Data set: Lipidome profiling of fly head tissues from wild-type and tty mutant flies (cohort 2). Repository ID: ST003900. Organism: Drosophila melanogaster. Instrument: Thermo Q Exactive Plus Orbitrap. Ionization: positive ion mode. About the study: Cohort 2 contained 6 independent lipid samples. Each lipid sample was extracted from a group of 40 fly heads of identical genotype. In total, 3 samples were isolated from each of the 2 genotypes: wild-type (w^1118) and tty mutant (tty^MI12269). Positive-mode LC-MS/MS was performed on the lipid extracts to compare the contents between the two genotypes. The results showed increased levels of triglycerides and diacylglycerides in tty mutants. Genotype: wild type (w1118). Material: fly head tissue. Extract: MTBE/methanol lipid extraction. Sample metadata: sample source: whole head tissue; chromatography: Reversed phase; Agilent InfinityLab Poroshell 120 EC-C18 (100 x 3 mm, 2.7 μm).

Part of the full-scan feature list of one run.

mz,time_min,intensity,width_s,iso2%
520.435,16.03,3.0e5,23,-
964.809,16.03,2.8e5,12,-
816.654,16.03,2.5e5,7,-
523.471,16.03,2.0e5,10,-
777.695,16.03,1.7e5,9,-
326.253,16.03,1.3e5,6,-
730.531,16.03,1.3e5,12,-
907.697,16.04,3.7e5,13,-
901.724,16.04,2.2e5,4,-
841.668,16.05,5.7e5,13,-
580.516,16.05,1.3e5,16,-
860.759,16.06,4.1e5,6,-
828.701,16.06,2.9e5,12,-
522.459,16.06,2.0e5,10,-
851.752,16.08,1.3e5,4,-
842.669,16.09,3.7e5,9,-
431.262,16.09,2.6e5,13,-
908.699,16.09,2.5e5,9,-
854.805,16.09,1.8e5,5,-
374.326,16.09,1.5e5,7,-
466.373,16.09,1.2e5,16,-
876.763,16.10,1.2e5,10,-
919.845,16.11,3.0e5,4,-
526.431,16.11,1.2e5,11,-
824.749,16.12,6.3e5,10,-
577.518,16.12,2.8e5,7,-
868.685,16.12,2.7e5,8,-
895.590,16.12,2.5e5,6,-
863.709,16.12,1.4e5,13,-
885.700,16.12,1.2e5,10,-
850.766,16.16,4.0e5,9,-
884.769,16.16,2.7e5,13,-
815.699,16.16,2.7e5,10,-
933.712,16.16,2.2e5,10,-
591.946,16.16,1.3e5,8,-
579.513,16.18,2.3e5,13,-
601.495,16.18,1.9e5,9,-
943.850,16.19,1.1e6,9,-
957.866,16.19,7.4e5,11,-
867.683,16.19,5.1e5,10,-
901.801,16.19,3.4e5,10,-
893.699,16.19,2.3e5,5,43
613.495,16.19,1.5e5,8,-
956.863,16.22,1.0e6,11,-
593.528,16.22,3.6e5,8,-
903.740,16.22,3.6e5,7,-
855.681,16.22,1.3e5,10,-
615.510,16.23,1.4e5,8,-
622.555,16.24,1.2e5,9,-
801.694,16.24,2.0e5,7,-
865.724,16.25,4.8e5,13,-
867.820,16.25,2.6e5,10,-
968.862,16.25,2.0e5,9,-
969.866,16.25,2.0e5,8,-
858.831,16.25,1.5e5,7,-
828.791,16.28,6.4e5,10,-
913.891,16.29,9.7e5,9,-
900.878,16.29,6.5e5,10,14
922.617,16.29,6.1e5,13,-
843.682,16.29,4.9e5,9,22
904.743,16.29,2.1e5,8,-
982.878,16.29,1.7e5,6,-
852.763,16.29,1.6e5,5,-
909.712,16.30,3.3e5,12,-
774.556,16.30,1.3e5,6,-
799.748,16.30,1.3e5,9,-
899.875,16.32,1.1e6,8,-
909.857,16.32,5.5e5,10,-
857.828,16.32,2.0e5,12,-
915.898,16.32,2.0e5,9,-
380.279,16.32,1.9e5,84,-
878.778,16.32,1.6e5,4,-
515.424,16.32,1.3e5,15,-
549.487,16.35,6.9e5,11,-
577.518,16.36,4.5e5,13,-
935.872,16.36,4.2e5,11,-
935.727,16.36,3.8e5,15,-
870.701,16.36,3.6e5,15,-
805.728,16.36,2.3e5,5,-
523.472,16.36,2.0e5,10,-
852.781,16.38,7.1e5,10,-
550.490,16.38,3.4e5,11,-
492.404,16.38,2.3e5,120,-
923.621,16.38,1.6e5,13,-
914.735,16.38,1.3e5,13,-
869.698,16.41,5.4e5,17,-
811.758,16.41,4.0e5,12,-
575.503,16.41,3.1e5,12,-
936.730,16.41,2.0e5,13,-
831.742,16.41,1.5e5,8,-
607.544,16.42,1.5e5,5,-
840.782,16.42,1.3e5,9,-
913.733,16.43,1.4e5,14,-
886.784,16.44,9.8e5,18,-
810.755,16.44,6.9e5,12,-
309.227,16.44,2.2e5,61,-
812.760,16.44,1.6e5,5,-
674.586,16.44,1.4e5,7,-
536.957,16.44,1.3e5,6,-
459.423,16.45,1.4e5,14,-
839.779,16.47,6.0e5,11,-
985.897,16.48,2.6e5,9,-
843.732,16.48,2.5e5,11,-
416.242,16.48,1.5e5,21,-
751.561,16.48,1.3e5,9,-
878.798,16.49,2.6e5,9,-
905.755,16.50,7.8e5,9,-
970.878,16.50,5.4e5,9,-
895.714,16.50,3.8e5,10,-
984.894,16.50,2.7e5,9,-
961.743,16.50,1.9e5,8,-
928.832,16.50,1.8e5,12,-
663.590,16.50,1.5e5,7,-
867.740,16.53,1.1e6,9,-
906.759,16.53,5.7e5,9,-
639.590,16.53,1.9e5,9,-
662.586,16.54,3.1e5,9,-
644.545,16.54,1.9e5,9,-
369.342,16.54,1.5e5,11,-
747.722,16.54,1.2e5,10,-
395.367,16.54,1.1e5,12,-
806.758,16.56,1.5e5,10,-
432.885,16.56,1.4e5,11,-
638.586,16.56,4.1e5,9,-
655.542,16.56,4.0e5,9,-
643.542,16.56,3.9e5,8,-
621.560,16.56,3.7e5,11,-
506.420,16.56,3.5e5,215,-
826.777,16.56,3.2e5,10,-
893.755,16.56,2.9e5,7,23
633.560,16.56,2.1e5,9,-
669.557,16.56,2.0e5,19,-
929.834,16.56,1.4e5,9,-
883.713,16.56,1.3e5,6,-
880.823,16.59,2.7e5,3,-
664.602,16.60,9.0e5,13,-
937.744,16.60,3.1e5,9,-
858.750,16.60,2.6e5,14,-
670.561,16.61,1.2e5,14,-
647.575,16.62,3.0e5,15,-
383.367,16.62,2.0e5,14,-
665.605,16.62,5.0e5,12,-
871.714,16.62,4.8e5,12,-
938.745,16.62,2.2e5,8,-
830.729,16.62,1.2e5,9,-
551.503,16.62,1.2e5,10,-
949.646,16.63,5.9e5,13,19
678.607,16.63,1.9e5,8,-
832.775,16.63,1.4e5,14,-
659.575,16.64,1.5e5,13,-
936.885,16.65,8.9e5,12,-
963.903,16.65,2.0e5,12,-
666.608,16.65,1.5e5,12,-
577.518,16.66,5.4e5,13,8
963.758,16.66,2.7e5,14,-
906.810,16.66,1.6e5,9,-
905.835,16.68,9.5e5,15,-
378.323,16.68,3.9e5,14,-
681.557,16.68,3.3e5,14,-
972.894,16.71,5.0e5,11,-
635.575,16.71,3.6e5,12,-
402.227,16.71,2.7e5,106,-
915.819,16.71,1.9e5,11,-
682.561,16.71,1.8e5,13,-
603.534,16.71,1.4e5,13,-
941.764,16.71,1.2e5,11,-
430.258,16.72,7.7e5,185,-
463.345,16.72,7.5e5,150,-
652.602,16.72,4.7e5,16,-
458.420,16.72,4.6e5,217,-
884.765,16.72,2.9e5,13,-
986.910,16.72,2.4e5,10,-
964.762,16.72,2.3e5,13,-
486.355,16.72,2.1e5,344,-
445.277,16.72,1.6e5,9,-
908.863,16.72,1.4e5,3,-
867.810,16.75,3.5e5,12,-
897.729,16.77,6.3e5,15,-
657.557,16.77,4.7e5,13,-
397.382,16.77,4.5e5,15,-
871.762,16.77,2.6e5,11,-
636.579,16.77,2.4e5,11,-
914.816,16.77,1.9e5,15,-
365.320,16.77,1.6e5,14,-
907.771,16.81,7.9e5,12,-
658.561,16.81,2.2e5,15,-
808.774,16.81,1.6e5,11,-
928.832,16.81,1.7e5,12,-
895.771,16.86,4.8e5,11,-
851.710,16.86,1.2e5,13,-
825.694,16.87,1.7e5,24,-
834.790,16.89,3.8e5,11,18
917.835,16.89,2.1e5,23,-
687.547,16.89,1.7e5,11,-
369.342,16.91,8.4e5,11,-
695.652,16.92,1.9e5,12,-
916.832,16.94,3.6e5,19,-
694.649,16.94,3.2e5,9,-
907.850,16.94,3.0e5,11,-
685.579,16.94,2.9e5,8,-
948.894,16.95,1.0e6,10,20
668.624,16.95,5.3e5,10,-
853.804,16.95,4.7e5,11,-
860.806,16.95,3.4e5,12,17
964.917,16.95,1.4e5,11,-
663.597,16.96,1.8e5,13,-
309.257,16.97,3.1e5,11,-
975.913,16.98,2.0e5,13,-
885.778,17.00,3.5e5,11,-
977.677,17.00,3.2e5,12,-
899.745,17.00,2.3e5,11,-
699.547,17.00,2.3e5,12,-
886.821,17.00,1.7e5,12,-
962.910,17.00,5.0e5,13,-
766.579,17.00,1.3e5,12,-
906.841,17.02,6.7e5,14,-
707.652,17.02,3.5e5,11,-
690.617,17.02,1.8e5,11,-
963.913,17.03,3.4e5,13,-
974.910,17.03,3.1e5,11,-
911.793,17.03,1.3e5,11,-
693.636,17.03,1.2e5,20,-
706.649,17.06,6.5e5,12,-
909.787,17.06,5.7e5,12,-
765.576,17.06,3.0e5,12,-
692.633,17.06,2.2e5,20,-
988.926,17.06,1.6e5,11,31
420.318,17.06,1.4e5,315,-
659.573,17.06,1.4e5,12,-
930.847,17.07,3.4e5,13,-
898.790,17.09,1.7e5,11,-
447.347,17.10,1.5e5,324,-
383.366,17.11,5.4e5,15,-
931.851,17.11,2.3e5,12,-
654.618,17.11,1.3e5,9,-
897.787,17.13,2.7e5,12,-
384.370,17.15,1.9e5,15,-
311.273,17.15,1.5e5,12,-
767.592,17.15,1.5e5,10,-
701.562,17.17,2.7e5,11,-
708.665,17.18,3.9e5,10,-
836.806,17.20,2.5e5,10,22
702.566,17.20,1.4e5,10,-
398.386,17.20,3.2e5,15,-
709.668,17.20,2.1e5,11,-
673.590,17.20,1.4e5,7,-
668.634,17.21,2.1e5,10,-
867.776,17.23,1.4e5,11,-
409.382,17.24,1.2e5,8,-
397.382,17.25,1.0e6,13,-
862.821,17.25,4.4e5,11,22
430.888,17.25,1.9e5,319,-
313.288,17.30,1.7e5,11,-
704.712,17.31,6.5e5,14,-
396.370,17.31,4.5e5,12,-
888.837,17.31,3.1e5,11,-
697.610,17.31,2.8e5,16,-
450.333,17.31,2.0e5,97,-
762.635,17.31,1.6e5,15,-
694.649,17.32,1.0e6,12,-
696.655,17.32,1.5e5,10,-
309.203,17.32,1.4e5,316,-
801.702,17.32,1.3e5,13,-
745.755,17.32,1.3e5,6,-
880.832,17.33,2.9e5,12,25
740.641,17.33,1.2e5,11,-
696.606,17.34,5.7e5,16,-
1026.994,17.34,2.9e5,9,27
800.698,17.34,1.7e5,11,-
705.715,17.34,1.6e5,13,-
548.503,17.34,1.6e5,314,-
658.651,17.35,1.9e5,10,-
332.149,17.36,2.2e5,337,-
689.693,17.36,1.6e5,14,-
695.652,17.37,5.0e5,13,-
911.803,17.39,2.2e5,11,36
699.604,17.39,3.0e5,16,-
976.926,17.39,1.4e5,11,-
934.873,17.39,1.2e5,13,-
1005.709,17.39,1.2e5,9,-
932.863,17.42,4.7e5,12,-
700.607,17.42,1.4e5,16,-
958.879,17.45,1.9e5,14,-
706.649,17.45,1.2e5,12,-
665.623,17.55,3.4e5,11,14
703.579,17.57,1.5e5,9,-
710.681,17.57,1.4e5,12,-
864.837,17.58,1.5e5,11,21
1127.062,17.64,1.5e5,11,46
703.627,17.67,2.7e5,11,-
890.853,17.67,2.2e5,10,20
717.594,17.70,2.4e5,12,9
724.696,17.70,2.8e5,11,17
934.879,17.78,2.8e5,12,23
385.383,17.79,1.2e5,11,-
689.621,17.80,1.9e5,11,12
960.895,17.80,1.5e5,13,-
353.266,17.88,1.2e5,282,-
703.636,17.96,2.1e5,9,14
1195.124,18.21,8.4e5,12,39
406.279,18.30,2.8e5,341,-
471.018,18.71,1.6e5,267,-
390.016,18.82,1.2e5,265,-
317.093,18.93,1.4e5,262,-
369.067,19.18,1.5e5,264,-
347.122,19.18,4.7e5,268,-
325.023,19.18,3.9e5,269,-
346.125,19.21,4.7e5,254,-
367.070,19.24,5.1e5,273,-
391.013,19.24,1.3e5,266,-
327.020,19.28,1.1e5,253,-
389.015,19.30,4.7e5,271,-
381.297,19.33,1.3e5,283,-
309.010,19.43,1.2e5,267,-
307.012,19.53,4.0e5,281,-
802.837,19.58,1.5e5,12,-
368.070,19.59,1.4e5,254,-
449.024,19.73,1.3e5,243,-
830.868,20.27,1.3e5,12,-
393.297,20.38,1.5e5,295,-
568.983,21.43,1.8e5,281,-
508.925,21.66,1.3e5,270,-
399.178,22.07,3.6e5,21,-
331.209,22.07,1.2e5,300,-
365.136,22.18,3.8e5,295,-
365.105,22.18,1.2e5,17,-
337.104,22.19,3.9e5,294,-
433.004,22.20,5.6e5,10,-
515.008,22.21,2.5e5,9,-
351.001,22.22,9.9e5,10,-
663.290,22.22,2.9e5,19,-
685.272,22.22,1.6e5,11,-
493.013,22.23,3.9e5,10,-
364.973,22.23,2.3e5,9,60
411.010,22.25,8.6e5,12,16
575.016,22.25,1.8e5,10,12
637.274,22.25,1.3e5,20,-
553.021,22.26,1.2e5,10,28
590.993,22.27,3.4e5,7,-
672.996,22.27,1.2e5,8,-
524.964,22.27,1.2e5,8,-
508.990,22.28,9.6e5,8,3
442.961,22.29,2.1e5,12,-
440.959,22.29,1.4e5,8,-
360.958,22.30,5.8e5,14,13
568.999,22.30,5.2e5,11,-
666.979,22.30,3.8e5,9,-
651.002,22.30,2.2e5,10,-
748.982,22.30,1.4e5,8,-
345.987,22.30,4.9e5,15,-
471.018,22.30,2.5e5,13,-
488.993,22.31,1.9e5,16,-
391.012,22.31,1.4e5,15,-
730.574,22.32,1.3e5,19,-
600.950,22.33,1.3e5,11,-
348.977,22.33,1.3e5,12,-
584.976,22.34,1.1e6,13,-
389.015,22.34,4.6e5,18,5
788.543,22.34,3.2e5,19,-
726.987,22.34,2.4e5,13,-
518.947,22.35,2.2e5,16,-
629.007,22.35,1.5e5,14,-
585.980,22.37,1.6e5,13,-
786.527,22.37,1.9e5,20,-
789.546,22.37,1.7e5,18,-
784.511,22.38,1.2e5,19,-
644.984,22.39,6.0e5,18,14
547.004,22.39,3.1e5,18,28
453.983,22.39,1.8e5,13,-
532.977,22.41,1.6e5,13,-
307.012,22.42,3.8e5,26,-
564.978,22.42,1.9e5,21,-
563.984,22.43,3.3e5,22,-
611.972,22.43,1.6e5,16,-
466.002,22.43,1.5e5,19,-
540.966,22.45,2.9e5,26,-
491.976,22.45,2.8e5,30,-
325.022,22.45,2.5e5,28,-
704.993,22.45,1.9e5,16,-
342.997,22.45,1.5e5,34,-
317.093,22.45,1.3e5,19,-
638.967,22.46,9.4e5,27,-
341.000,22.46,9.1e5,39,-
802.973,22.46,2.5e5,19,27
622.990,22.46,2.3e5,20,-
440.964,22.46,1.3e5,24,-
720.970,22.47,6.1e5,28,-
818.951,22.47,2.6e5,38,-
570.970,22.47,2.6e5,21,-
878.959,22.47,1.4e5,20,-
465.001,22.48,5.1e5,20,-
347.121,22.48,3.1e5,22,-
324.987,22.49,6.0e5,34,-
557.013,22.49,1.3e5,24,-
345.124,22.50,1.0e6,24,-
499.964,22.50,5.3e5,50,-
481.981,22.50,4.7e5,29,10
323.990,22.50,4.5e5,26,-
450.974,22.50,4.0e5,32,-
378.082,22.50,2.1e5,26,-
